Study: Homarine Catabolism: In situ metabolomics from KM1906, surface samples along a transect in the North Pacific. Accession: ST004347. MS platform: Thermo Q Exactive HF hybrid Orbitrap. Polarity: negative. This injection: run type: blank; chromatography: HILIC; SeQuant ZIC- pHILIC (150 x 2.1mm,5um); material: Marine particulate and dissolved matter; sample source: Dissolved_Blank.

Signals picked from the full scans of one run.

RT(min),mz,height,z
14.69,163.062,2.3e5,-
14.69,310.902,1.9e5,-
14.69,162.066,1.4e5,-
14.69,234.921,7.2e4,-
14.69,215.083,5.9e4,-
14.70,166.957,1.4e5,-
14.70,280.903,8.2e4,-
14.70,294.904,7.8e4,-
14.70,78.958,7.2e4,-
14.70,103.998,6.8e4,-
14.70,115.003,5.7e4,-
14.72,174.954,2.4e5,-
14.72,235.953,2.0e5,-
14.72,174.961,6.2e4,-
14.72,105.935,5.8e4,-
14.72,169.123,5.3e4,-
14.72,195.939,4.2e4,-
14.73,171.067,2.4e5,-
14.73,122.035,2.3e5,-
14.73,89.023,8.0e4,-
14.73,61.036,7.1e4,-
14.73,300.904,7.0e4,-
14.73,61.027,5.3e4,-
14.75,120.056,3.1e5,-
14.75,134.035,2.7e5,-
14.75,136.051,2.6e5,-
14.75,121.051,2.4e5,-
14.75,118.040,2.4e5,-
14.75,157.051,2.1e5,-
14.75,186.078,1.9e5,-
14.75,147.067,1.6e5,-
14.75,93.008,1.4e5,-
14.75,110.035,1.3e5,-
14.75,121.040,1.2e5,-
14.75,189.078,1.2e5,-
14.77,188.939,2.0e5,-
14.77,155.946,1.2e5,-
14.78,420.855,7.3e4,-
14.80,162.959,3.3e5,-
14.80,173.957,3.2e5,-
14.80,61.009,6.5e4,-
14.80,63.961,5.5e4,-
14.81,228.932,2.1e5,-
14.81,135.035,7.8e4,-
14.81,338.895,5.6e4,-
14.81,112.998,4.2e4,-
14.84,166.965,7.0e4,-
14.86,156.943,1.8e5,-
14.86,222.915,1.3e5,-
14.86,138.066,7.5e4,-
14.86,183.102,5.6e4,-
14.88,122.967,1.8e5,-
14.88,237.124,7.9e4,-
14.88,157.086,5.8e4,-
14.89,165.018,9.6e4,-
14.89,262.908,6.9e4,-
14.91,175.024,6.1e4,-
14.91,62.970,5.9e4,-
14.91,107.049,5.2e4,-
14.92,135.944,2.4e5,-
14.92,131.035,1.4e5,-
14.92,209.009,1.3e5,-
14.92,130.040,1.2e5,-
14.92,133.051,9.4e4,-
14.92,162.067,8.4e4,-
14.92,270.926,5.0e4,-
14.92,74.993,4.7e4,-
14.94,212.234,2.6e5,-
14.94,107.043,9.0e4,-
14.94,256.236,7.3e4,-
14.94,113.060,7.1e4,-
14.94,115.003,5.0e4,-
14.94,123.972,4.4e4,-
14.95,97.040,6.5e4,-
14.95,99.044,4.8e4,-
14.97,157.011,8.1e4,-
14.97,169.086,6.8e4,-
14.97,376.891,6.3e4,-
14.97,88.003,5.7e4,-
14.98,77.968,5.7e4,-
15.00,299.913,8.5e4,-
15.02,215.083,6.8e4,-
15.03,234.932,1.0e5,-
15.03,227.046,9.2e4,-
15.05,358.881,1.8e5,-
15.06,398.873,1.1e5,-
15.06,90.009,1.0e5,-
15.08,195.992,1.5e5,-
15.08,350.861,9.6e4,-
15.08,124.050,8.4e4,-
15.08,235.121,6.4e4,-
15.08,360.889,5.6e4,-
15.08,124.040,5.3e4,-
15.09,436.858,9.5e4,-
15.09,99.019,7.3e4,-
15.09,249.970,7.1e4,-
15.09,146.097,6.3e4,-
15.09,114.019,5.9e4,-
15.11,414.876,8.3e4,-
15.11,78.966,6.8e4,-
15.11,143.070,6.0e4,-
15.13,100.984,3.3e5,-
15.13,192.911,9.4e4,-
15.13,118.926,5.4e4,-
15.14,145.051,3.5e5,-
15.14,96.976,3.2e5,-
15.14,92.024,3.1e5,-
15.14,148.051,2.7e5,-
15.14,68.013,2.7e5,-
15.14,136.051,2.6e5,-
15.14,163.062,2.5e5,-
15.14,82.029,2.5e5,-
15.14,131.035,2.3e5,-
15.14,122.035,2.3e5,-
15.14,157.051,2.3e5,-
15.14,120.056,2.2e5,-
15.14,134.035,2.2e5,-
15.14,118.040,2.0e5,-
15.14,133.051,2.0e5,-
15.14,82.040,1.6e5,-
15.14,107.024,1.6e5,-
15.14,95.024,1.6e5,-
15.14,175.062,1.6e5,-
15.14,186.078,1.5e5,-
15.14,162.067,1.4e5,-
15.14,147.067,1.1e5,-
15.14,189.078,1.0e5,-
15.14,125.035,9.7e4,-
15.14,99.925,9.0e4,-
15.14,97.040,8.5e4,-
15.14,137.035,8.5e4,-
15.14,177.078,8.0e4,-
15.14,146.072,5.7e4,-
15.16,380.863,1.0e5,-
15.16,274.881,5.5e4,-
15.17,112.998,6.9e4,-
15.17,115.003,6.2e4,-
15.17,67.029,5.5e4,-
15.19,117.928,2.3e5,-
15.19,88.003,5.7e4,-
15.20,195.905,2.5e5,-
15.20,114.933,1.0e5,-
15.20,77.968,6.2e4,-
15.20,396.865,5.4e4,-
15.20,113.023,4.8e4,-
15.22,212.240,1.6e5,-
15.22,183.102,6.1e4,-
15.23,196.903,9.1e4,-
15.23,159.011,5.3e4,-
15.25,273.883,1.0e5,-
15.25,275.935,6.9e4,-
15.27,99.044,6.9e4,-
15.27,228.050,5.1e4,-
15.28,135.035,8.0e4,-
15.28,99.925,6.3e4,-
15.30,117.018,1.0e5,-
15.30,260.918,6.4e4,-
15.30,458.840,6.1e4,-
15.31,336.899,2.7e5,-
15.31,175.062,1.1e5,-
15.31,238.870,7.0e4,-
15.31,146.097,6.9e4,-
15.31,187.062,6.7e4,-
15.31,124.018,4.4e4,-
15.33,157.051,1.6e5,-
15.33,152.035,5.8e4,-
15.33,78.966,4.8e4,-
15.36,169.123,3.9e4,-
15.37,88.987,5.5e4,-
15.39,256.236,6.9e4,-
15.39,105.935,6.0e4,-
15.39,157.086,5.8e4,-
15.41,146.024,4.1e4,-
15.42,123.951,5.2e4,-
15.44,380.863,5.9e4,-
15.47,78.958,6.0e4,-
15.47,319.899,4.3e4,-
15.48,61.005,5.6e4,-
15.48,77.968,5.3e4,-
15.48,127.039,5.1e4,-
15.48,124.042,4.2e4,-
15.50,280.903,9.0e4,-
15.50,440.873,8.1e4,-
15.50,78.966,3.9e4,-
15.52,131.035,1.6e5,-
15.52,227.047,9.8e4,-
15.52,61.037,6.8e4,-
15.53,194.939,1.2e5,-
15.53,212.240,8.2e4,-
15.53,115.003,6.7e4,-
15.53,112.998,4.8e4,-
15.55,165.018,5.2e4,-
15.56,61.036,8.8e4,-
15.56,107.049,6.9e4,-
15.58,61.009,1.2e5,-
15.58,143.071,6.8e4,-
15.58,113.060,5.4e4,-
15.58,439.875,3.7e4,-
15.59,96.976,3.3e5,-
15.59,61.001,3.0e5,-
15.59,458.840,8.5e4,-
15.59,518.850,5.0e4,-
15.61,186.078,1.5e5,-
15.61,138.066,1.4e5,-
15.61,134.071,9.7e4,-
15.61,93.008,9.4e4,-
15.61,114.019,8.3e4,-
15.61,173.083,6.4e4,-
15.61,184.967,5.5e4,-
15.63,125.035,1.1e5,-
15.63,96.008,6.4e4,-
15.63,105.935,5.1e4,-
15.63,164.046,4.7e4,-
15.64,65.013,2.6e5,-
15.64,122.035,2.4e5,-
15.64,66.009,2.1e5,-
15.64,97.040,1.1e5,-
15.64,113.035,7.2e4,-
15.64,152.034,4.9e4,-
15.66,196.902,6.2e4,-
15.66,123.976,3.6e4,-
15.70,108.019,9.8e4,-
15.70,76.987,6.8e4,-
15.70,104.024,4.5e4,-
15.72,148.051,2.9e5,-
15.72,92.024,2.8e5,-
15.72,120.056,2.7e5,-
15.72,133.051,1.5e5,-
15.72,121.040,8.5e4,-
15.72,146.097,7.7e4,-
15.72,302.928,7.2e4,-
15.72,119.024,7.0e4,-
15.72,165.077,6.0e4,-
15.72,63.961,4.6e4,-
15.74,131.035,2.4e5,-
15.74,130.040,2.0e5,-
15.74,171.067,1.8e5,-
15.74,380.906,1.1e5,-
15.74,172.062,8.2e4,-
15.74,146.035,7.0e4,-
15.74,94.992,6.2e4,-
15.74,133.059,5.2e4,-
15.74,402.888,4.7e4,-
15.75,184.967,6.1e4,-
15.77,175.062,1.7e5,-
15.77,198.078,1.1e5,-
15.77,144.056,9.6e4,-
15.77,161.046,8.8e4,-
15.77,133.040,7.6e4,-
15.78,360.889,4.2e4,-
15.80,138.987,6.4e4,-
15.80,169.086,5.2e4,-
15.81,157.011,9.8e4,-
15.83,93.018,7.5e4,-
15.83,299.913,6.1e4,-
15.83,163.987,5.1e4,-
15.83,103.998,4.3e4,-
15.84,89.023,7.7e4,-
15.84,112.998,7.5e4,-
15.84,275.935,6.7e4,-
15.84,127.039,5.2e4,-
15.86,61.115,1.9e5,-
15.86,96.056,6.9e4,-
15.88,212.131,1.5e5,-
15.88,160.051,7.3e4,-
15.88,260.918,5.5e4,-
15.88,84.019,5.1e4,-
15.89,61.017,3.3e5,-
15.89,211.912,2.5e5,-
15.89,92.049,2.3e5,-
15.89,125.035,1.1e5,-
15.89,93.019,5.7e4,-
15.89,143.070,5.0e4,-
15.91,61.009,1.7e5,-
15.91,242.961,9.9e4,-
15.92,198.954,3.1e5,-
15.92,164.983,1.0e5,-
15.92,87.008,7.2e4,-
15.92,158.016,5.6e4,-
15.92,123.979,4.0e4,-
15.94,320.896,1.6e5,-
15.94,61.002,7.6e4,-
15.94,107.049,7.6e4,-
15.94,63.961,6.2e4,-
15.97,113.060,5.8e4,-
15.99,124.023,5.0e4,-
16.00,136.051,3.4e5,-
16.00,159.067,2.2e5,-
16.00,118.040,1.9e5,-
16.00,121.040,1.3e5,-
16.00,162.066,1.3e5,-
16.00,175.062,1.3e5,-
16.00,197.957,9.8e4,-
16.00,161.046,8.2e4,-
16.00,164.046,7.7e4,-
16.00,123.019,7.2e4,-
16.00,99.044,6.7e4,-
16.00,172.062,6.1e4,-
16.02,157.086,5.3e4,-
16.03,257.925,1.3e5,-
16.03,169.086,7.3e4,-
16.03,124.047,3.8e4,-
16.05,82.029,3.2e5,-
16.05,105.045,2.8e5,-
16.05,163.062,2.7e5,-
16.05,134.035,2.4e5,-
16.05,150.066,2.2e5,-
16.05,121.051,2.2e5,-
16.05,123.055,2.2e5,-
16.05,110.035,2.0e5,-
16.05,95.024,1.9e5,-
16.05,124.051,1.5e5,-
16.05,111.055,1.4e5,-
16.05,65.997,1.2e5,-
16.05,147.067,1.2e5,-
16.05,99.019,1.1e5,-
16.05,149.046,9.9e4,-
16.05,137.035,9.1e4,-
16.05,100.039,7.1e4,-
16.06,143.107,2.7e5,-
16.06,276.932,2.5e5,-
16.06,157.051,2.0e5,-
16.06,81.045,1.8e5,-
16.06,107.024,1.6e5,-
16.06,86.024,1.5e5,-
16.06,108.019,1.2e5,-
16.06,152.035,6.1e4,-
16.06,402.888,5.7e4,-
16.06,174.954,5.1e4,-
16.08,67.029,7.4e4,-
16.09,335.902,9.8e4,-
16.09,260.929,4.4e4,-
16.11,113.034,7.1e4,-
16.11,129.029,5.0e4,-
16.13,61.027,5.4e4,-
16.14,99.925,8.0e4,-
16.14,119.024,6.2e4,-
16.14,414.876,6.2e4,-
16.17,105.935,5.4e4,-
16.17,72.008,4.9e4,-
16.17,157.086,4.1e4,-
16.20,127.039,5.7e4,-
16.22,380.863,8.5e4,-
16.24,275.935,8.2e4,-
16.24,140.046,5.7e4,-
16.24,379.909,5.2e4,-
16.24,113.060,5.0e4,-
16.24,123.956,4.3e4,-
16.25,298.914,3.1e5,-
16.25,177.078,1.1e5,-
16.25,124.051,8.8e4,-
16.25,138.987,7.5e4,-
16.25,440.873,6.3e4,-
16.27,124.024,4.4e4,-
16.28,172.062,8.9e4,-
16.28,187.062,7.4e4,-
16.28,99.044,5.4e4,-
16.28,152.046,5.1e4,-
16.28,116.024,5.0e4,-
16.30,94.992,7.7e4,-
16.30,146.097,5.7e4,-
16.30,115.003,5.5e4,-
16.30,146.024,4.6e4,-
16.31,165.019,1.7e5,-
16.31,259.921,9.6e4,-
16.31,137.940,6.3e4,-
16.31,260.918,6.1e4,-
16.31,174.954,5.2e4,-
16.33,136.051,2.5e5,-
16.34,116.079,4.9e4,-
16.38,212.017,1.3e5,-
16.38,256.236,5.7e4,-
16.38,163.987,4.6e4,-
16.39,192.911,8.0e4,-
16.39,118.926,6.5e4,-
16.39,402.888,5.2e4,-
16.41,102.055,1.0e5,-
16.41,107.049,6.9e4,-
16.41,99.044,5.0e4,-
16.44,190.073,5.8e4,-
16.45,280.903,8.4e4,-
16.45,299.913,6.9e4,-
16.45,184.967,5.7e4,-
16.45,235.121,5.7e4,-
16.45,219.940,5.4e4,-
16.47,129.030,6.8e4,-
16.47,183.102,6.1e4,-
16.47,112.998,5.7e4,-
16.47,88.987,5.1e4,-
16.49,206.163,7.9e4,-
16.49,77.968,4.9e4,-
16.49,337.898,4.8e4,-
16.50,135.035,6.8e4,-
16.52,212.240,1.9e5,-
16.52,61.009,1.3e5,-
16.52,111.019,7.4e4,-
16.52,133.040,7.1e4,-
16.52,198.078,6.7e4,-
16.52,88.003,6.5e4,-
16.53,131.035,1.9e5,-
